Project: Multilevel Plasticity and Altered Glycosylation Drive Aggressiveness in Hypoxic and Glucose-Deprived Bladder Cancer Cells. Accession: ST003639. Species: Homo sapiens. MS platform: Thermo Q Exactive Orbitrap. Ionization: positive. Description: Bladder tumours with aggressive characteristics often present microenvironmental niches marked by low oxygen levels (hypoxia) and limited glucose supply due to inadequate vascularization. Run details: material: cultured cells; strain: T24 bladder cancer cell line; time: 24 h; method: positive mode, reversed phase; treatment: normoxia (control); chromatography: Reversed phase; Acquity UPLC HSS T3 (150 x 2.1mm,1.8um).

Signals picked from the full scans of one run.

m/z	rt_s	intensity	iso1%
567.4987	893	1.1e5	-
206.0997	893	4.7e4	-
480.4323	893	4.6e4	-
701.5570	893	4.2e4	-
594.5238	893	4.1e4	-
582.5258	895	4.7e4	-
125.0598	895	4.3e4	-
170.1539	895	4.0e4	-
1023.8920	895	3.6e4	-
418.3465	896	4.6e4	-
174.1356	896	3.8e4	-
745.5550	897	6.4e4	-
560.4520	897	4.5e4	-
577.4982	897	4.4e4	-
135.0135	897	4.2e4	-
85.0848	897	3.7e4	-
171.1380	899	5.5e4	-
571.4894	900	1.4e5	-
566.4463	900	1.2e5	-
291.2528	900	5.0e4	-
606.5255	900	4.8e4	-
456.3622	900	4.6e4	-
578.4444	900	4.0e4	-
150.0861	900	3.9e4	-
544.5109	901	1.3e5	-
507.5125	901	1.1e5	-
790.5709	901	1.0e5	-
184.0732	901	6.1e4	-
664.5272	901	5.3e4	-
338.3413	901	5.2e4	-
766.5350	901	5.2e4	-
315.2527	901	4.5e4	-
465.4099	901	4.3e4	-
548.5379	903	5.0e4	-
523.5279	903	4.3e4	-
591.4577	904	1.3e5	-
455.4429	904	4.5e4	-
216.1746	904	4.4e4	-
549.5034	904	3.5e4	-
536.5383	906	6.7e4	-
